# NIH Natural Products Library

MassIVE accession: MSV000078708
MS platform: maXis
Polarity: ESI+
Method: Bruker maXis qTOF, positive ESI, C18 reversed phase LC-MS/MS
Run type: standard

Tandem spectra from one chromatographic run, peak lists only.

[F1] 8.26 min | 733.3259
731.574 [6844]
730.986 [9999]
730.534 [6492]
729.528 [5087]
722.524 [7190]
699.803 [5439]
698.498 [9471]
665.445 [5612]
654.452 [6140]
630.246 [5087]
625.558 [5439]
579.517 [5439]
559.390 [7894]
548.900 [6316]
541.196 [8070]
540.312 [5788]
530.329 [5087]
514.788 [5263]
456.141 [7542]
399.248 [7718]
395.241 [5263]
351.216 [7366]
324.910 [6316]
323.165 [5612]
298.207 [7190]
288.962 [6492]
265.908 [5263]
256.971 [5612]
243.942 [7542]
235.203 [6844]
226.953 [7542]
220.824 [8245]
175.965 [8070]
135.006 [8421]
115.079 [8421]
108.083 [9823]

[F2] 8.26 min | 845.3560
842.650 [4484]
815.599 [3881]
785.585 [8967]
778.543 [3881]
734.494 [6465]
733.472 [8017]
673.453 [6552]
576.536 [4570]
574.440 [3881]
562.341 [4052]
561.348 [4744]
521.294 [6552]
517.374 [5173]
516.338 [4052]
510.239 [4310]
488.241 [4052]
464.283 [7155]
455.257 [3881]
449.235 [4397]
441.309 [3965]
437.888 [4397]
395.004 [3881]
382.210 [4226]
317.165 [6725]
297.102 [9999]
279.086 [6123]
269.866 [3881]
261.079 [5689]
251.091 [4052]
247.014 [3965]
233.086 [6639]
217.087 [4397]
208.106 [3794]
187.070 [3965]
173.062 [3881]
129.985 [3794]

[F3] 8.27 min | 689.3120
687.658 [5075]
687.478 [6269]
687.433 [7913]
687.198 [6571]
687.115 [7315]
686.416 [9999]
675.592 [5075]
618.792 [8058]
606.427 [6571]
576.445 [4927]
565.185 [4776]
554.107 [5374]
544.902 [6121]
538.421 [5674]
533.055 [4927]
524.911 [5374]
503.404 [4776]
413.260 [4776]
397.333 [5075]
381.285 [4927]
357.142 [4927]
354.304 [6571]
353.312 [5522]
338.334 [5075]
266.213 [4927]
265.969 [5075]
226.947 [7611]
224.131 [7762]
216.926 [5226]
215.089 [6121]
193.926 [5970]
185.787 [5075]
184.887 [5226]
149.068 [6121]
117.086 [6420]
113.136 [5374]

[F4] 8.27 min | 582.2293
580.667 [8212]
580.578 [7857]
580.490 [7499]
580.408 [5535]
580.332 [5893]
579.354 [6247]
577.047 [5893]
535.286 [5893]
534.080 [8566]
499.344 [5893]
469.245 [5712]
372.168 [5358]
351.149 [5535]
349.209 [6247]
347.270 [6783]
296.326 [6247]
288.232 [5712]
258.147 [9818]
247.176 [6070]
243.948 [6247]
240.967 [8928]
233.929 [8212]
226.947 [6783]
198.159 [6964]
174.936 [8212]
158.966 [5535]
158.876 [6606]
151.143 [9999]
133.087 [8212]
123.968 [5712]
106.957 [9102]

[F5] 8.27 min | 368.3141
366.679 [2741]
353.285 [3150]
349.212 [6437]
324.327 [9999]
322.322 [4933]
311.849 [6163]
282.286 [8769]
269.140 [685]
263.024 [4522]
256.914 [3424]
251.071 [6026]
208.905 [4384]
208.109 [5344]
207.968 [685]
198.989 [1370]
179.064 [3699]
177.985 [685]
129.985 [4933]
107.969 [5756]
103.987 [5893]

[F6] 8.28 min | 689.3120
687.468 [4946]
686.645 [3871]
686.457 [6666]
686.134 [5483]
677.601 [5161]
677.592 [4408]
677.241 [3871]
658.133 [5376]
650.471 [5376]
595.814 [4408]
525.851 [4193]
515.817 [4086]
496.422 [4301]
483.391 [4086]
471.740 [3871]
445.324 [3656]
441.418 [4086]
410.464 [3871]
404.322 [6236]
371.161 [3871]
355.282 [3978]
318.904 [4623]
317.214 [4301]
284.816 [4086]
281.928 [5591]
265.963 [3763]
249.101 [5053]
238.926 [3978]
226.951 [9999]
216.923 [4193]
200.956 [3978]
197.968 [4086]
176.959 [4731]
175.957 [4623]
161.091 [3978]
129.987 [3871]

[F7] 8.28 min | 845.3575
842.651 [7001]
786.600 [3435]
785.582 [3038]
777.589 [1893]
734.498 [6691]
733.488 [5242]
674.495 [2377]
673.478 [2334]
621.319 [2731]
620.405 [2113]
561.382 [2377]
561.334 [2422]
543.332 [2511]
491.185 [2025]
459.786 [2334]
449.203 [2686]
381.218 [2598]
362.336 [2245]
319.142 [1982]
317.172 [1938]
306.185 [2113]
297.098 [3566]
280.209 [1982]
280.099 [2202]
280.078 [1938]
279.085 [9999]
261.073 [3479]
251.088 [2070]
245.754 [2290]
233.081 [4404]
217.093 [2731]
207.106 [3392]
174.839 [2202]
159.833 [2818]
158.092 [1938]
153.050 [2598]

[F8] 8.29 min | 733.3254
730.543 [3264]
730.399 [3896]
727.889 [3264]
726.102 [4106]
714.782 [3474]
706.849 [4000]
639.629 [3896]
636.838 [5370]
603.563 [4000]
532.485 [3053]
529.417 [4106]
528.272 [6212]
515.347 [3264]
454.361 [3264]
439.142 [4000]
393.340 [3580]
393.295 [4841]
371.165 [6735]
357.153 [3158]
346.788 [3684]
342.815 [3896]
270.988 [4422]
268.856 [5054]
260.866 [3790]
260.833 [4632]
259.918 [3684]
252.910 [4738]
249.912 [3158]
226.945 [9999]
220.931 [5158]
216.926 [3474]
174.934 [3580]
170.202 [3790]
158.962 [4316]
129.985 [3474]
112.873 [5683]

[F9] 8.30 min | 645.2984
643.602 [5547]
643.486 [3942]
643.415 [2846]
642.430 [3796]
642.219 [2846]
641.402 [2701]
641.171 [2628]
639.036 [2701]
624.862 [3502]
619.401 [2774]
610.739 [2919]
601.112 [3502]
580.648 [2846]
579.359 [2701]
575.891 [2628]
558.698 [3356]
452.277 [3138]
443.193 [2701]
414.264 [2701]
391.305 [3942]
316.258 [4160]
288.151 [3065]
234.819 [2774]
196.097 [2919]
172.013 [6788]
171.021 [2701]
156.993 [2701]
155.015 [9999]
153.001 [5472]
137.005 [3648]
127.034 [4015]
123.022 [3284]
122.094 [2774]
121.009 [6060]
119.000 [3065]
116.048 [2919]

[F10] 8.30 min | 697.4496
695.630 [1506]
694.571 [1428]
694.480 [1737]
690.704 [1621]
664.947 [1351]
656.343 [2124]
655.306 [1428]
653.308 [1312]
621.498 [1737]
563.408 [1506]
478.974 [1544]
444.736 [1737]
440.394 [1467]
427.200 [1351]
361.329 [6025]
360.322 [9999]
357.148 [2085]
352.792 [1351]
339.334 [1660]
339.177 [2317]
325.887 [1390]
312.301 [1428]
311.293 [7026]
304.356 [2046]
289.104 [1274]
286.798 [1544]
285.942 [1621]
285.801 [1544]
280.250 [1428]
280.113 [1274]
279.268 [1274]
226.953 [1583]
209.118 [1467]
181.081 [1699]
129.092 [1274]
106.032 [1467]

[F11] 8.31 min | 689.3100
687.538 [4248]
687.437 [5000]
687.144 [5000]
686.945 [6748]
686.441 [8870]
685.473 [4499]
685.424 [4872]
675.642 [4626]
675.567 [5000]
653.404 [4376]
641.881 [7249]
625.300 [5623]
622.496 [5997]
621.393 [9999]
597.253 [5373]
575.437 [4125]
430.303 [5250]
428.975 [4749]
420.913 [5373]
391.299 [5500]
353.271 [5997]
339.158 [5250]
309.278 [4248]
283.022 [5123]
269.101 [5123]
265.964 [4125]
239.092 [4376]
226.950 [8624]
175.954 [5623]
161.101 [5623]
158.966 [5997]
140.987 [6375]
138.990 [5874]
129.987 [4749]
128.959 [5874]
102.057 [7873]

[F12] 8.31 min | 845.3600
843.652 [2915]
842.906 [3176]
842.652 [4634]
841.914 [2446]
788.606 [2966]
786.581 [3540]
735.475 [2864]
734.509 [4634]
733.491 [4165]
730.518 [2603]
673.457 [6142]
622.406 [2500]
621.508 [2759]
621.347 [3332]
604.445 [2810]
561.333 [2551]
509.329 [2395]
470.556 [2551]
465.270 [2500]
379.088 [2654]
362.903 [2446]
346.229 [2446]
280.085 [2759]
279.089 [9999]
261.077 [2707]
235.095 [3696]
233.097 [2395]
233.076 [3176]
217.088 [2500]
205.048 [3020]
189.098 [3176]
189.068 [2344]
175.121 [2603]
149.056 [2500]
120.988 [2395]
116.050 [2603]

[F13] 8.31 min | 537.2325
535.313 [9999]
534.468 [4060]
534.346 [3762]
513.380 [3663]
513.290 [3961]
496.316 [3070]
494.230 [3862]
490.352 [3070]
465.244 [3070]
447.220 [4358]
443.314 [3564]
425.212 [2674]
422.233 [3564]
408.793 [4852]
372.184 [3564]
371.150 [3862]
369.191 [3070]
343.022 [4160]
333.766 [2971]
312.996 [4457]
301.799 [3961]
294.783 [5544]
287.145 [3862]
269.813 [3368]
259.110 [3961]
230.861 [3269]
226.943 [8813]
209.879 [3862]
184.882 [4457]
173.073 [4852]
158.961 [5448]
147.967 [4554]
143.095 [3564]
133.084 [3762]
129.986 [7825]
107.972 [4753]

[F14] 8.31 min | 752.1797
749.490 [1860]
721.076 [1085]
715.384 [969]
713.399 [1085]
712.388 [2888]
711.373 [7382]
710.381 [5834]
709.382 [9999]
705.200 [969]
704.909 [1279]
698.656 [1047]
695.344 [1744]
694.354 [1221]
693.348 [3257]
661.687 [969]
655.322 [892]
654.335 [853]
653.331 [1628]
637.271 [1105]
581.320 [950]
441.230 [1047]
421.244 [853]
414.257 [969]
413.263 [1105]
365.967 [930]
355.012 [814]
343.143 [833]
333.076 [814]
283.910 [892]
265.188 [872]
229.156 [833]
183.224 [1163]
183.165 [930]
172.113 [833]
161.071 [969]
147.116 [1047]

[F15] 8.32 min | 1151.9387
1150.340 [4929]
1150.192 [5210]
1123.864 [5210]
1087.657 [5070]
673.887 [6054]
535.917 [4929]
524.738 [6480]
516.903 [5351]
473.289 [4929]
456.838 [4929]
437.796 [7042]
429.074 [5491]
415.042 [6480]
374.095 [7324]
372.891 [5351]
372.118 [7324]
371.171 [6054]
371.106 [5210]
356.094 [7183]
356.079 [5210]
356.070 [5632]
343.014 [7042]
333.872 [5773]
330.245 [5773]
296.868 [5070]
284.041 [5491]
268.997 [4789]
267.999 [6335]
267.006 [6621]
243.939 [9999]
231.019 [6335]
202.936 [4789]
180.960 [4789]
175.954 [6335]
175.029 [7605]
132.993 [7745]

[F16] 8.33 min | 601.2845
599.519 [5358]
599.398 [5239]
599.366 [8451]
599.020 [5239]
598.913 [9999]
598.401 [9527]
598.351 [6903]
590.821 [4764]
579.349 [5119]
570.602 [4524]
567.848 [5953]
557.438 [5119]
533.855 [8331]
533.464 [7740]
529.175 [5000]
514.395 [4524]
486.214 [6664]
467.518 [4880]
462.167 [4644]
446.972 [5239]
442.791 [4524]
432.221 [4405]
412.823 [6428]
343.206 [4524]
336.926 [5478]
296.296 [4764]
281.069 [4285]
268.090 [5119]
250.073 [4285]
198.992 [4764]
197.012 [5833]
196.005 [4285]
184.893 [6308]
179.003 [6903]
150.015 [4880]
100.965 [6072]

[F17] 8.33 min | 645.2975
643.447 [4660]
642.724 [5438]
642.420 [9999]
641.957 [3883]
641.473 [4271]
585.758 [4465]
567.380 [4950]
560.845 [3786]
510.273 [4759]
472.110 [3786]
443.310 [3690]
394.316 [4465]
391.302 [7572]
389.286 [3690]
335.288 [3883]
333.868 [5049]
328.998 [3690]
320.114 [3883]
314.029 [5339]
312.152 [4175]
307.311 [4759]
283.253 [4080]
226.950 [3690]
195.006 [4854]
193.046 [3690]
184.888 [4465]
177.081 [4564]
153.002 [6408]
138.009 [4370]
137.007 [8640]
128.144 [5824]
123.016 [3981]
121.013 [7862]
118.993 [3981]
106.008 [4660]
96.862 [3786]

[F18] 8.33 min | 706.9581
704.762 [5402]
669.549 [4827]
661.462 [4597]
640.929 [5630]
620.412 [6205]
619.094 [4597]
591.392 [5861]
577.507 [5516]
574.216 [5286]
553.400 [5172]
535.899 [4136]
474.949 [4483]
463.246 [4483]
429.103 [5516]
407.181 [4827]
406.125 [4711]
373.164 [5402]
371.163 [4483]
367.198 [5286]
356.052 [4252]
355.071 [4711]
343.022 [4597]
320.901 [4252]
287.010 [4366]
286.299 [5516]
277.925 [5055]
266.990 [5402]
242.914 [8732]
228.034 [4941]
227.959 [4136]
226.949 [9999]
223.052 [4597]
216.922 [6433]
212.984 [4252]
182.963 [4597]
129.986 [4366]

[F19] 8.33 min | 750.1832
746.583 [748]
746.544 [479]
713.406 [573]
712.387 [2140]
711.384 [6371]
710.386 [6279]
709.377 [9999]
696.341 [620]
695.390 [831]
695.347 [784]
694.347 [1894]
693.355 [1555]
679.471 [491]
664.285 [597]
639.287 [514]
632.447 [503]
631.457 [632]
631.409 [620]
489.163 [573]
487.181 [468]
473.155 [526]
438.050 [479]
413.265 [854]
409.453 [526]
387.213 [503]
381.413 [678]
381.137 [538]
331.142 [795]
329.826 [597]
301.140 [620]
291.121 [597]
284.816 [468]
242.009 [468]
209.072 [526]
158.956 [573]
120.982 [526]

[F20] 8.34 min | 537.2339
534.499 [6787]
533.823 [6075]
441.289 [5181]
430.394 [6429]
420.203 [8397]
404.259 [5000]
381.807 [6429]
379.798 [9291]
371.152 [6968]
360.323 [5358]
320.142 [4822]
318.783 [5181]
305.733 [4822]
287.145 [9291]
286.811 [6252]
264.265 [5181]
240.918 [9645]
237.105 [9110]
226.027 [8039]
220.027 [4645]
210.814 [5539]
204.089 [5716]
200.866 [9999]
170.101 [5893]
129.147 [7145]
128.955 [6429]

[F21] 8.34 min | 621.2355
619.728 [4583]
619.599 [3125]
619.427 [9999]
619.370 [3333]
619.317 [5104]
619.139 [3437]
618.816 [2916]
613.605 [2916]
607.335 [4583]
604.400 [4166]
580.672 [4270]
579.311 [3437]
577.334 [4166]
561.373 [4375]
513.538 [4687]
429.284 [3854]
428.345 [4583]
382.292 [3437]
371.156 [3229]
357.157 [4062]
351.153 [5624]
340.358 [3229]
317.942 [3750]
311.287 [4479]
297.285 [3958]
284.124 [3333]
269.869 [4895]
265.970 [4375]
240.967 [3333]
217.099 [3229]
216.928 [5833]
183.012 [3021]
165.089 [4583]
142.936 [4375]
133.096 [4062]
104.977 [5000]

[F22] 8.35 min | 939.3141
919.271 [2970]
881.778 [2727]
856.909 [3395]
778.750 [2727]
774.989 [2789]
747.893 [2970]
715.299 [3758]
685.431 [2727]
661.409 [7575]
631.398 [6303]
601.215 [2789]
534.950 [2546]
528.278 [3817]
504.244 [2605]
470.160 [2546]
444.241 [4123]
420.832 [2605]
375.158 [2605]
374.168 [4729]
371.171 [2849]
364.180 [2667]
330.173 [3030]
328.162 [4848]
302.173 [4729]
301.177 [2789]
300.165 [2667]
270.972 [3455]
243.941 [2546]
226.948 [4729]
220.166 [2908]
219.172 [9999]
213.004 [3576]
191.076 [2546]
149.061 [2970]
142.850 [2789]
122.101 [3817]

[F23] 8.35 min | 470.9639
469.387 [1610]
469.274 [825]
468.797 [805]
468.388 [1207]
385.185 [785]
385.146 [986]
350.091 [664]
336.079 [765]
328.861 [664]
288.121 [785]
288.035 [765]
287.027 [624]
286.013 [724]
233.068 [925]
208.072 [745]
205.117 [986]
184.885 [945]
182.926 [724]
173.120 [905]
172.853 [845]
172.114 [9999]
172.069 [644]
158.961 [845]
153.048 [724]
147.822 [543]
144.002 [965]
143.160 [805]
135.002 [745]
128.146 [1046]
118.044 [1106]
117.060 [1629]
116.104 [905]
116.054 [7021]
114.970 [925]
112.086 [765]
107.965 [885]

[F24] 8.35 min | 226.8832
225.143 [9999]
213.158 [5493]
210.110 [4724]
201.086 [1648]
200.136 [3845]
198.125 [3955]
197.110 [4174]
195.095 [4943]
171.172 [549]
170.093 [4065]
169.066 [6811]
158.089 [3845]
155.044 [4174]
154.070 [4065]
143.081 [4174]
115.019 [5605]
100.957 [3845]

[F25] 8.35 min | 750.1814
747.572 [1235]
747.452 [586]
746.557 [649]
712.378 [1672]
711.380 [5493]
710.383 [6996]
709.377 [9999]
696.344 [778]
695.351 [1832]
694.351 [1693]
693.345 [2258]
684.280 [639]
666.706 [586]
643.885 [575]
631.428 [969]
521.209 [522]
489.159 [511]
477.359 [479]
446.812 [671]
413.258 [618]
388.213 [692]
333.073 [479]
331.168 [639]
331.132 [554]
321.265 [468]
315.055 [713]
289.179 [565]
243.939 [500]
230.154 [468]
226.951 [1235]
198.117 [575]
195.061 [468]
184.885 [522]
171.112 [554]
135.006 [479]
106.948 [522]

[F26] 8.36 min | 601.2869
599.464 [5445]
599.392 [2926]
598.898 [3901]
598.399 [9999]
596.169 [3089]
563.526 [3251]
521.402 [3739]
517.315 [4876]
482.517 [2926]
459.074 [5608]
345.225 [2763]
341.244 [2926]
329.168 [3818]
270.275 [3414]
267.091 [3089]
263.967 [3414]
259.790 [3818]
256.299 [4308]
243.948 [2763]
230.949 [3739]
229.012 [3169]
226.956 [3089]
213.001 [2763]
198.992 [3901]
197.006 [4633]
196.979 [2844]
196.780 [4226]
194.998 [6420]
192.977 [4713]
181.001 [3818]
178.998 [3818]
178.128 [2681]
174.945 [3656]
167.067 [3494]
141.058 [3576]
111.039 [3006]

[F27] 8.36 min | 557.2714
555.360 [5303]
554.946 [6362]
554.855 [6212]
554.557 [4090]
554.360 [9999]
554.299 [4846]
541.368 [5756]
516.618 [4393]
491.398 [5000]
489.300 [6968]
473.350 [5756]
469.495 [4393]
428.975 [8180]
425.290 [4240]
404.111 [5000]
397.330 [4240]
339.081 [5453]
305.162 [6515]
286.121 [5149]
273.873 [6968]
269.222 [3937]
257.090 [5303]
226.947 [5303]
217.927 [4240]
217.073 [5149]
216.923 [5606]
213.100 [4696]
184.894 [6362]
183.233 [6212]
135.111 [5303]
115.019 [7424]

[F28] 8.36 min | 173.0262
171.114 [4712]
161.096 [4941]
160.097 [9999]
159.088 [7469]
158.099 [4252]
158.079 [4252]
157.087 [4596]
156.059 [4252]
154.979 [3563]
153.063 [6323]
146.101 [2413]
145.073 [3217]
130.060 [4941]
126.044 [4136]
96.043 [1838]

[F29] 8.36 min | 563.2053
561.447 [3507]
561.397 [9999]
561.062 [3246]
560.355 [3420]
560.299 [1843]
559.475 [4824]
549.390 [3071]
532.862 [4912]
532.375 [5175]
525.838 [3686]
519.359 [2456]
486.271 [3595]
476.703 [2631]
473.272 [2806]
423.338 [3332]
405.305 [1930]
393.163 [2894]
374.125 [2631]
357.153 [2719]
340.310 [3507]
310.326 [3420]
281.300 [4737]
265.207 [2894]
263.111 [2719]
250.879 [2806]
248.129 [2719]
226.949 [4562]
225.202 [3071]
215.112 [3948]
205.046 [2281]
174.127 [3420]
171.993 [2719]
158.968 [3595]

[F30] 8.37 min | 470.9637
469.383 [3650]
469.232 [867]
467.811 [746]
408.045 [766]
402.344 [705]
389.337 [988]
320.292 [907]
301.284 [968]
290.022 [826]
288.898 [685]
281.150 [1008]
268.025 [1069]
258.192 [1069]
255.150 [948]
242.980 [766]
225.953 [746]
210.075 [766]
208.075 [988]
205.100 [846]
204.086 [1069]
200.072 [867]
184.894 [1593]
174.114 [1109]
173.118 [1612]
172.115 [9999]
155.076 [786]
152.030 [786]
129.988 [1109]
129.147 [705]
128.142 [1612]
117.058 [867]
116.053 [7680]
113.942 [1008]
112.069 [665]
96.054 [826]
